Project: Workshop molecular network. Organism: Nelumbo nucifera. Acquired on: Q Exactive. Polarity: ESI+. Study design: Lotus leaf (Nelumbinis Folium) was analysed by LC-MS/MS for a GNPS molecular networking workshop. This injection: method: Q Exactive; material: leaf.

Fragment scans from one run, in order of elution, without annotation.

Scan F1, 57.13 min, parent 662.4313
n,mass,Intensity
1,55.055,1
2,57.070,2
3,67.055,2
4,79.055,1
5,81.070,4
6,83.086,2
7,89.060,2
8,93.070,2
9,95.086,4
10,105.070,2
11,107.086,2
12,109.102,3
13,119.086,1
14,121.101,2
15,123.117,1
16,125.096,1
17,136.062,4
18,147.117,2
19,161.132,1
20,184.073,2
21,212.118,18
22,213.121,2
23,219.174,100
24,220.177,12
25,233.153,34
26,234.157,5
27,250.181,4
28,308.200,2
29,339.208,2
30,351.207,3
31,411.045,2
32,439.203,2
33,444.264,25
34,445.268,8
35,495.264,3
36,621.309,2

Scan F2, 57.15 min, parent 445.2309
n,mass,Intensity
1,57.071,2
2,67.055,1
3,69.070,2
4,73.047,4
5,81.070,3
6,83.086,1
7,89.060,2
8,91.058,5
9,93.070,1
10,95.086,3
11,107.085,1
12,109.101,3
13,121.101,2
14,147.117,1
15,167.055,2
16,178.122,3
17,179.106,4
18,195.091,2
19,212.118,16
20,213.121,2
21,219.174,100
22,220.177,16
23,227.063,40
24,228.066,7
25,228.113,2
26,233.153,22
27,234.156,4
28,234.185,1
29,250.180,2
30,359.028,3
31,389.208,1
32,390.215,1
33,428.269,12
34,429.272,2
35,443.335,3
36,445.225,2

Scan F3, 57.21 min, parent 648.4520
n,mass,Intensity
1,203.143,1
2,212.118,19
3,213.121,3
4,219.174,100
5,220.177,16
6,224.118,2
7,428.269,2
8,430.285,7
9,431.287,2
10,648.454,1

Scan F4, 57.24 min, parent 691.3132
n,mass,Intensity
1,67.055,1
2,69.070,1
3,81.070,3
4,88.022,2
5,89.060,3
6,93.070,1
7,95.086,3
8,105.070,3
9,109.101,2
10,115.087,2
11,118.065,7
12,119.085,1
13,121.101,2
14,133.085,2
15,136.075,2
16,161.132,1
17,184.073,2
18,195.091,3
19,212.118,10
20,213.122,1
21,219.174,100
22,220.177,16
23,221.181,2
24,234.185,6
25,235.189,1
26,254.128,15
27,255.130,3
28,260.164,4
29,261.168,1
30,304.914,2
31,310.217,1
32,335.211,2
33,336.213,1
34,635.252,3
35,691.313,45

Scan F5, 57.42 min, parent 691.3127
n,mass,Intensity
1,55.055,1
2,57.071,1
3,67.055,2
4,81.070,3
5,83.086,1
6,88.022,3
7,89.060,2
8,93.070,2
9,95.086,4
10,105.070,3
11,107.086,2
12,109.101,3
13,118.065,8
14,119.085,2
15,121.101,1
16,123.117,1
17,135.117,2
18,136.076,2
19,147.116,1
20,149.132,1
21,184.073,2
22,195.092,2
23,203.142,1
24,212.118,9
25,213.121,1
26,219.174,100
27,220.177,19
28,234.184,5
29,235.189,1
30,254.129,16
31,255.132,4
32,260.165,4
33,304.914,1
34,335.212,3
35,336.216,1
36,691.314,14

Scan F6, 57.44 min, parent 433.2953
n,mass,Intensity
1,94.065,2
2,119.060,2
3,203.143,2
4,204.146,2
5,212.118,58
6,213.121,57
7,214.124,8
8,219.174,80
9,220.177,100
10,221.180,18
11,222.183,2
12,431.202,1
13,431.288,7

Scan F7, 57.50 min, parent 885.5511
n,mass,Intensity
1,67.055,2
2,69.070,6
3,71.086,4
4,73.065,2
5,81.070,3
6,83.086,7
7,85.102,2
8,95.086,2
9,97.101,4
10,101.060,3
11,109.101,3
12,212.117,4
13,219.174,21
14,220.177,4
15,473.196,4
16,474.204,3
17,519.234,5
18,520.242,2
19,531.239,11
20,533.216,3
21,545.218,11
22,546.225,8
23,547.233,100
24,548.236,40
25,549.246,11
26,559.231,4
27,574.216,2
28,575.222,3
29,579.259,15
30,580.264,6
31,591.261,11
32,605.237,7
33,606.246,22
34,607.254,53
35,608.258,19
36,609.270,15

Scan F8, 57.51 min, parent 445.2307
n,mass,Intensity
1,55.055,1
2,57.071,3
3,69.070,5
4,71.086,1
5,73.047,4
6,81.070,3
7,83.086,4
8,91.058,4
9,95.086,3
10,97.101,3
11,109.101,2
12,111.117,1
13,121.101,1
14,149.096,2
15,163.111,3
16,165.091,32
17,166.094,3
18,167.055,2
19,175.111,1
20,177.091,2
21,178.122,1
22,179.106,3
23,191.107,2
24,203.143,2
25,205.122,3
26,212.118,10
27,219.139,1
28,219.174,100
29,220.177,16
30,227.063,43
31,228.067,7
32,233.153,11
33,234.157,2
34,359.028,3
35,428.269,6
36,443.335,1

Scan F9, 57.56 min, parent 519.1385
n,mass,Intensity
1,57.070,2
2,67.055,2
3,73.047,24
4,81.070,3
5,83.086,2
6,89.060,4
7,91.058,25
8,95.086,4
9,109.101,2
10,114.074,3
11,123.117,2
12,133.086,2
13,149.045,28
14,150.044,2
15,167.055,43
16,168.055,4
17,190.071,2
18,212.118,3
19,219.174,3
20,221.084,2
21,223.063,4
22,225.043,8
23,239.095,10
24,240.096,2
25,281.051,11
26,282.051,3
27,283.027,4
28,299.061,100
29,300.062,26
30,301.059,8
31,344.976,22
32,345.976,6
33,346.974,3
34,359.028,7
35,360.029,2
36,415.036,2

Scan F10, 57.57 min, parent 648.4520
n,mass,Intensity
1,203.143,1
2,212.118,19
3,213.121,2
4,219.174,100
5,220.177,16
6,224.118,1
7,428.268,1
8,430.284,7
9,431.287,2
10,648.452,1

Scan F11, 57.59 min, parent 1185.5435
n,mass,Intensity
1,533.254,11
2,534.257,3
3,591.257,4
4,592.262,2
5,593.275,100
6,594.278,32
7,595.280,2

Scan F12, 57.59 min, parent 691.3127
n,mass,Intensity
1,67.055,2
2,76.925,2
3,81.034,1
4,81.070,2
5,88.022,1
6,89.060,3
7,93.070,2
8,95.085,2
9,105.070,1
10,107.086,1
11,109.102,1
12,118.065,9
13,119.085,1
14,121.101,1
15,133.101,1
16,135.117,1
17,136.076,3
18,195.091,2
19,203.144,1
20,212.118,7
21,219.174,100
22,220.177,18
23,221.180,1
24,234.184,5
25,254.128,16
26,255.131,4
27,260.164,3
28,304.915,1
29,310.216,1
30,335.212,3
31,635.251,5
32,636.253,2
33,691.312,85

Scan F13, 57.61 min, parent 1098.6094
n,mass,Intensity
1,119.060,1
2,203.143,1
3,212.118,100
4,213.121,10
5,219.174,87
6,220.177,10
7,428.269,2
8,429.272,1
9,430.285,52
10,431.288,13

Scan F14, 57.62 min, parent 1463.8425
n,mass,Intensity
1,459.217,1
2,460.223,1
3,533.254,38
4,534.257,9
5,592.267,25
6,593.275,100
7,594.278,24
8,871.572,9
9,872.575,4

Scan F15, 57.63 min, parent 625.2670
n,mass,Intensity
1,67.055,2
2,69.070,2
3,81.070,3
4,83.086,2
5,89.060,3
6,93.070,2
7,95.086,3
8,105.070,2
9,107.086,2
10,109.101,3
11,121.101,3
12,133.101,2
13,203.143,2
14,212.118,37
15,213.122,8
16,219.174,100
17,220.177,19
18,288.150,5
19,313.144,19
20,314.147,6
21,406.203,11
22,407.206,3
23,430.283,2
24,477.226,3
25,519.240,4
26,521.216,2
27,535.232,4
28,536.238,3
29,537.250,2
30,538.254,2
31,547.235,5
32,548.234,2
33,565.242,2
34,591.232,2
35,593.237,4
36,594.238,3

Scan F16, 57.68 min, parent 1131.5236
n,mass,Intensity
1,533.254,11
2,534.257,3
3,593.275,100
4,594.278,33
5,595.280,2

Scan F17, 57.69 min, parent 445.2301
n,mass,Intensity
1,57.071,4
2,69.070,1
3,73.047,10
4,81.070,2
5,83.086,2
6,89.060,2
7,91.058,12
8,95.086,2
9,109.101,2
10,149.045,3
11,165.091,5
12,167.055,7
13,178.122,3
14,179.106,3
15,195.091,3
16,203.142,2
17,212.118,19
18,213.121,2
19,219.174,100
20,220.177,16
21,225.043,3
22,227.063,41
23,228.067,6
24,228.113,2
25,233.153,22
26,234.156,5
27,250.180,2
28,342.995,2
29,359.027,9
30,360.029,3
31,361.026,2
32,389.208,2
33,390.216,1
34,428.269,13
35,429.270,2
36,443.335,4

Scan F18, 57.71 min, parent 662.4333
n,mass,Intensity
1,57.071,1
2,69.070,1
3,81.070,1
4,89.060,2
5,95.086,2
6,107.085,1
7,109.101,1
8,121.101,1
9,133.086,1
10,136.062,1
11,179.107,1
12,203.143,2
13,212.118,16
14,213.121,2
15,219.174,100
16,220.177,13
17,233.153,34
18,234.157,4
19,250.180,4
20,308.199,1
21,339.207,1
22,351.207,2
23,428.269,2
24,444.264,24
25,445.267,7
26,446.276,1
27,495.265,2

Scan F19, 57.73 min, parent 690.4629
n,mass,Intensity
1,81.070,1
2,88.022,1
3,89.060,3
4,118.065,9
5,136.075,4
6,195.091,2
7,212.118,6
8,219.174,100
9,220.177,15
10,234.185,5
11,254.128,18
12,255.132,3
13,260.164,3
14,335.210,2

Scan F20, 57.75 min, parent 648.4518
n,mass,Intensity
1,212.118,18
2,213.121,2
3,219.174,100
4,220.177,15
5,224.118,2
6,428.269,1
7,430.285,7
8,431.288,2
9,648.450,1

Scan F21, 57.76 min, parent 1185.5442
n,mass,Intensity
1,533.254,10
2,534.257,3
3,593.275,100
4,594.278,31
5,595.279,2

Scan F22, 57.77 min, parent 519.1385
n,mass,Intensity
1,57.070,2
2,69.070,2
3,73.047,26
4,81.070,3
5,83.086,2
6,89.060,2
7,91.058,29
8,93.070,2
9,95.086,2
10,97.102,2
11,109.101,2
12,114.074,3
13,149.045,27
14,150.045,3
15,167.055,45
16,168.055,5
17,212.118,3
18,219.174,3
19,221.083,3
20,223.063,4
21,225.042,7
22,226.043,2
23,239.094,9
24,240.095,2
25,281.050,13
26,282.050,3
27,283.027,3
28,299.061,100
29,300.062,26
30,301.059,7
31,344.976,23
32,345.975,6
33,346.974,2
34,359.028,7
35,360.029,2
36,415.037,2

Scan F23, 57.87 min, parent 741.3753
n,mass,Intensity
1,74.097,1
2,81.070,2
3,89.060,2
4,95.086,2
5,109.101,1
6,118.050,1
7,124.022,23
8,155.993,2
9,219.174,100
10,220.177,15
11,249.051,2
12,277.046,9
13,278.048,1
14,283.263,2
15,305.041,2

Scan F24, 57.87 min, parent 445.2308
n,mass,Intensity
1,57.071,5
2,69.071,2
3,71.086,2
4,73.047,10
5,81.070,3
6,83.086,2
7,89.060,2
8,91.058,10
9,95.086,4
10,107.086,2
11,109.101,4
12,121.101,2
13,123.117,2
14,149.044,3
15,165.091,2
16,167.055,7
17,178.122,3
18,179.107,4
19,195.092,3
20,195.138,8
21,196.141,2
22,212.118,21
23,213.122,2
24,219.174,100
25,220.177,15
26,225.043,2
27,227.063,38
28,228.067,6
29,228.113,2
30,233.153,24
31,234.156,4
32,359.028,8
33,360.028,3
34,372.206,2
35,428.269,15
36,443.334,5

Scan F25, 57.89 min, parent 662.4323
n,mass,Intensity
1,57.071,2
2,59.050,1
3,67.055,2
4,69.070,2
5,71.086,1
6,81.070,4
7,83.086,2
8,89.060,3
9,93.070,2
10,95.086,5
11,105.070,2
12,107.086,2
13,109.101,3
14,119.085,2
15,121.101,2
16,123.117,1
17,136.062,4
18,149.132,2
19,184.074,1
20,203.143,2
21,212.118,19
22,213.121,2
23,219.174,100
24,220.178,14
25,233.153,35
26,233.177,2
27,234.157,6
28,250.181,4
29,308.201,2
30,339.206,2
31,351.206,3
32,428.270,2
33,439.203,1
34,444.264,26
35,445.268,7
36,495.266,4

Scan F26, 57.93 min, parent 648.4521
n,mass,Intensity
1,203.143,1
2,212.118,19
3,213.121,3
4,219.174,100
5,220.177,15
6,224.118,2
7,428.269,1
8,430.284,7
9,431.287,2
10,648.452,1

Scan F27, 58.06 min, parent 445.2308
n,mass,Intensity
1,57.071,6
2,69.070,3
3,71.086,2
4,73.047,26
5,81.070,5
6,83.086,3
7,91.058,27
8,95.086,5
9,97.101,2
10,107.086,2
11,109.101,4
12,114.073,2
13,121.102,3
14,123.117,2
15,149.045,8
16,165.091,4
17,167.055,16
18,178.122,2
19,179.107,5
20,195.092,3
21,212.118,25
22,219.174,100
23,220.177,15
24,225.043,7
25,227.063,39
26,228.067,5
27,233.153,25
28,234.156,6
29,324.986,3
30,341.019,2
31,342.996,4
32,359.028,22
33,360.029,7
34,361.025,3
35,428.269,16
36,443.335,4

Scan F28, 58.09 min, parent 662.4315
n,mass,Intensity
1,55.055,2
2,57.071,3
3,67.055,2
4,69.070,2
5,71.086,2
6,81.070,4
7,83.086,2
8,85.102,2
9,89.060,3
10,93.070,3
11,95.086,5
12,97.102,2
13,105.070,2
14,107.085,2
15,109.101,4
16,119.086,2
17,121.101,3
18,123.117,2
19,133.086,2
20,136.062,3
21,145.101,1
22,147.116,2
23,212.118,17
24,219.174,100
25,220.177,15
26,233.153,33
27,234.157,5
28,250.178,4
29,308.198,2
30,339.207,2
31,351.207,2
32,428.267,2
33,439.201,3
34,444.264,26
35,445.268,9
36,495.266,5

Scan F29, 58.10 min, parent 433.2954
n,mass,Intensity
1,94.065,2
2,119.060,2
3,203.143,1
4,204.146,2
5,212.118,55
6,213.121,58
7,214.124,8
8,219.174,77
9,220.177,100
10,221.180,18
11,222.183,1
12,431.288,7

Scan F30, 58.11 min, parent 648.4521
n,mass,Intensity
1,203.142,1
2,212.118,18
3,213.121,3
4,219.174,100
5,220.177,15
6,224.118,2
7,428.269,1
8,430.284,7
9,431.289,2
10,648.452,1
